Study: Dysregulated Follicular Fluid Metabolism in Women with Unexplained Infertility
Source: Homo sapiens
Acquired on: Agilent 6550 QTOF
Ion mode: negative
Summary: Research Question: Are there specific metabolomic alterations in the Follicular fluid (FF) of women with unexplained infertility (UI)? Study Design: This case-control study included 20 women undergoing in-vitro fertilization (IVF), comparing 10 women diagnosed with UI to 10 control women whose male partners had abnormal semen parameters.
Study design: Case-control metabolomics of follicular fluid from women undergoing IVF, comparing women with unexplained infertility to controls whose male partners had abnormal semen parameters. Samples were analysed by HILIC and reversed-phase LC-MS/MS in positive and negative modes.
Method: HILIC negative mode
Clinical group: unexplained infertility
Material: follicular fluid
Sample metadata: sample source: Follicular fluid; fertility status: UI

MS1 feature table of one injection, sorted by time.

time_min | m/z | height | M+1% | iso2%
11.37 | 270.980 | 7.9e2 | - | -
11.37 | 335.000 | 7.4e2 | - | -
11.37 | 198.955 | 5.6e2 | - | -
11.37 | 435.083 | 3.6e2 | - | -
11.41 | 408.997 | 5.4e2 | - | -
11.41 | 297.245 | 3.8e2 | - | -
11.45 | 178.992 | 1.3e3 | - | -
11.45 | 238.992 | 1.3e3 | - | -
11.45 | 209.081 | 1.2e3 | - | -
11.45 | 132.992 | 1.0e3 | - | -
11.45 | 315.008 | 1.0e3 | - | -
11.45 | 165.055 | 7.5e2 | - | -
11.45 | 222.841 | 6.3e2 | - | -
11.45 | 253.827 | 5.1e2 | - | -
11.45 | 403.005 | 5.0e2 | - | -
11.45 | 115.039 | 4.9e2 | - | -
11.45 | 311.219 | 4.5e2 | - | -
11.45 | 421.155 | 3.7e2 | - | -
11.46 | 321.004 | 1.0e3 | - | -
11.46 | 165.000 | 7.7e2 | - | -
11.46 | 345.208 | 6.2e2 | - | -
11.46 | 391.281 | 6.1e2 | - | -
11.46 | 257.925 | 5.2e2 | - | -
11.46 | 407.006 | 4.6e2 | - | -
11.46 | 261.812 | 4.5e2 | - | -
11.48 | 194.905 | 9.9e2 | - | -
11.48 | 305.023 | 7.6e2 | - | -
11.48 | 151.040 | 6.7e2 | - | -
11.48 | 376.998 | 5.7e2 | - | -
11.48 | 269.175 | 5.5e2 | - | -
11.48 | 266.153 | 3.6e2 | - | -
11.48 | 255.155 | 3.2e2 | - | -
11.50 | 152.993 | 1.1e3 | - | -
11.50 | 339.004 | 9.8e2 | - | -
11.50 | 209.004 | 9.2e2 | - | -
11.50 | 177.016 | 7.6e2 | - | -
11.50 | 397.014 | 7.2e2 | - | -
11.50 | 310.989 | 6.4e2 | - | -
11.50 | 276.936 | 5.3e2 | - | -
11.50 | 104.996 | 5.1e2 | - | -
11.50 | 257.071 | 4.6e2 | - | -
11.50 | 103.000 | 3.4e2 | - | -
11.50 | 335.929 | 2.7e2 | - | -
11.51 | 194.985 | 1.2e3 | - | -
11.51 | 212.996 | 9.8e2 | - | -
11.51 | 351.003 | 8.8e2 | - | -
11.51 | 343.001 | 7.4e2 | - | -
11.51 | 257.176 | 4.6e2 | - | -
11.51 | 281.176 | 4.0e2 | - | -
11.51 | 396.960 | 3.1e2 | - | -
11.53 | 111.005 | 1.1e3 | - | -
11.53 | 260.022 | 8.2e2 | - | -
11.53 | 278.987 | 8.1e2 | - | -
11.53 | 217.850 | 7.0e2 | - | -
11.55 | 284.997 | 1.2e3 | - | -
11.55 | 260.994 | 1.0e3 | - | -
11.55 | 448.060 | 9.6e2 | 36 | -
11.55 | 265.011 | 8.7e2 | - | -
11.55 | 375.003 | 7.5e2 | - | -
11.55 | 365.007 | 7.1e2 | - | -
11.55 | 554.304 | 7.0e2 | - | -
11.55 | 381.005 | 6.8e2 | - | -
11.55 | 128.010 | 6.1e2 | - | -
11.55 | 351.127 | 5.1e2 | - | -
11.55 | 223.020 | 4.5e2 | - | -
11.59 | 281.002 | 1.1e3 | - | -
11.59 | 411.011 | 7.5e2 | - | -
11.59 | 380.998 | 6.6e2 | - | -
11.59 | 373.903 | 4.0e2 | - | -
11.59 | 483.013 | 3.8e2 | - | -
11.59 | 128.036 | 3.8e2 | - | -
11.59 | 464.006 | 3.8e2 | - | -
11.59 | 134.025 | 3.4e2 | - | -
11.59 | 170.019 | 2.9e2 | - | -
11.63 | 323.006 | 1.3e3 | - | -
11.63 | 167.019 | 1.1e3 | - | -
11.63 | 345.002 | 7.0e2 | - | -
11.63 | 255.160 | 5.5e2 | - | -
11.63 | 431.019 | 5.4e2 | - | -
11.63 | 127.037 | 5.0e2 | - | -
11.63 | 249.977 | 4.3e2 | - | -
11.63 | 193.088 | 4.1e2 | - | -
11.63 | 156.865 | 3.4e2 | - | -
11.64 | 357.000 | 9.1e2 | - | -
11.64 | 279.009 | 8.3e2 | - | -
11.64 | 348.998 | 7.5e2 | - | -
11.64 | 190.015 | 6.3e2 | - | -
11.64 | 137.025 | 5.4e2 | - | -
11.64 | 282.004 | 4.5e2 | - | -
11.64 | 122.023 | 3.8e2 | - | -
11.66 | 234.990 | 1.1e3 | - | -
11.66 | 146.988 | 9.3e2 | - | -
11.66 | 505.315 | 6.2e2 | - | -
11.66 | 274.053 | 5.2e2 | - | -
11.68 | 216.781 | 1.1e3 | - | -
11.68 | 316.998 | 9.8e2 | - | -
11.68 | 401.009 | 8.1e2 | - | -
11.68 | 260.024 | 7.1e2 | - | -
11.68 | 423.002 | 6.3e2 | - | -
11.68 | 146.023 | 5.8e2 | - | -
11.68 | 198.955 | 5.4e2 | - | -
11.68 | 176.012 | 4.9e2 | - | -
11.68 | 218.778 | 4.8e2 | - | -
11.68 | 149.004 | 4.7e2 | - | -
11.68 | 335.039 | 4.3e2 | - | -
11.68 | 463.014 | 3.0e2 | - | -
11.69 | 206.997 | 1.2e3 | - | -
11.69 | 345.083 | 9.7e2 | - | -
11.69 | 210.999 | 9.6e2 | - | -
11.69 | 258.820 | 6.6e2 | - | -
11.69 | 157.013 | 5.4e2 | - | -
11.69 | 193.992 | 4.9e2 | - | -
11.69 | 528.310 | 4.5e2 | - | -
11.69 | 440.998 | 4.5e2 | - | -
11.69 | 243.988 | 4.1e2 | - | -
11.69 | 170.018 | 3.9e2 | - | -
11.69 | 205.992 | 3.4e2 | - | -
11.69 | 269.178 | 3.2e2 | - | -
11.71 | 167.836 | 1.2e3 | - | -
11.71 | 369.003 | 9.6e2 | - | -
11.71 | 238.990 | 9.4e2 | - | -
11.71 | 589.334 | 7.4e2 | - | -
11.71 | 211.996 | 6.6e2 | - | -
11.71 | 297.241 | 3.8e2 | - | -
11.71 | 359.105 | 2.7e2 | - | -
11.73 | 170.986 | 1.3e3 | - | -
11.73 | 196.988 | 1.2e3 | - | -
11.73 | 250.996 | 1.2e3 | - | -
11.73 | 323.034 | 8.7e2 | - | -
11.73 | 127.003 | 8.7e2 | - | -
11.73 | 365.270 | 7.3e2 | - | -
11.73 | 185.003 | 7.0e2 | - | -
11.73 | 129.055 | 5.8e2 | - | -
11.73 | 495.031 | 4.0e2 | - | -
11.74 | 177.018 | 1.1e3 | - | -
11.74 | 285.039 | 1.0e3 | - | -
11.74 | 427.017 | 5.7e2 | - | -
11.74 | 171.066 | 2.7e2 | - | -
11.79 | 187.133 | 8.0e2 | - | -
11.79 | 393.009 | 5.0e2 | - | -
11.79 | 348.226 | 4.7e2 | - | -
11.79 | 257.070 | 4.7e2 | - | -
11.79 | 151.039 | 4.5e2 | - | -
11.79 | 437.019 | 4.3e2 | - | -
11.79 | 138.860 | 4.3e2 | - | -
11.84 | 282.994 | 1.0e3 | - | -
11.84 | 366.998 | 9.9e2 | - | -
11.84 | 262.091 | 6.3e2 | - | -
11.84 | 330.920 | 4.8e2 | - | -
11.84 | 407.283 | 4.2e2 | - | -
11.84 | 295.188 | 4.1e2 | - | -
11.86 | 245.002 | 1.2e3 | - | -
11.86 | 132.900 | 5.7e2 | - | -
11.86 | 179.035 | 3.2e2 | - | -
11.88 | 207.005 | 1.0e3 | - | -
11.88 | 206.990 | 9.9e2 | - | -
11.88 | 176.824 | 9.4e2 | - | -
11.88 | 371.004 | 9.2e2 | - | -
11.88 | 361.002 | 7.4e2 | - | -
11.88 | 397.011 | 7.3e2 | - | -
11.88 | 433.068 | 5.3e2 | - | -
11.88 | 279.159 | 4.8e2 | - | -
11.88 | 374.085 | 4.6e2 | - | -
11.88 | 261.814 | 3.4e2 | - | -
11.89 | 196.985 | 1.2e3 | - | -
11.89 | 115.920 | 1.0e3 | - | -
11.89 | 176.998 | 9.3e2 | - | -
11.89 | 449.002 | 3.7e2 | - | -
11.89 | 193.087 | 3.5e2 | - | -
11.91 | 323.002 | 1.2e3 | - | -
11.91 | 326.031 | 1.0e3 | - | -
11.91 | 270.982 | 1.0e3 | - | -
11.91 | 114.020 | 9.3e2 | - | -
11.91 | 433.004 | 6.3e2 | - | -
11.91 | 186.874 | 6.0e2 | - | -
11.91 | 612.332 | 4.8e2 | - | -
11.91 | 285.208 | 4.6e2 | - | -
11.91 | 181.837 | 4.2e2 | - | -
11.91 | 297.245 | 3.9e2 | - | -
11.91 | 670.263 | 3.8e2 | - | -
11.91 | 457.001 | 3.6e2 | - | -
11.93 | 244.119 | 1.3e3 | - | -
11.93 | 167.021 | 1.2e3 | - | -
11.93 | 321.170 | 7.6e2 | - | -
11.93 | 465.353 | 5.0e2 | - | -
11.93 | 271.228 | 4.9e2 | - | -
11.93 | 412.082 | 4.6e2 | - | -
11.93 | 234.006 | 4.4e2 | - | -
11.93 | 266.148 | 4.2e2 | - | -
11.93 | 266.106 | 3.1e2 | - | -
11.94 | 252.992 | 1.1e3 | - | -
11.94 | 413.008 | 8.9e2 | - | -
11.94 | 435.013 | 6.3e2 | - | -
11.94 | 467.004 | 4.0e2 | - | -
11.94 | 329.096 | 3.9e2 | - | -
11.94 | 234.001 | 3.9e2 | - | -
11.99 | 214.993 | 1.3e3 | - | -
11.99 | 255.232 | 1.2e3 | - | -
11.99 | 234.993 | 1.2e3 | - | -
11.99 | 306.995 | 1.1e3 | - | -
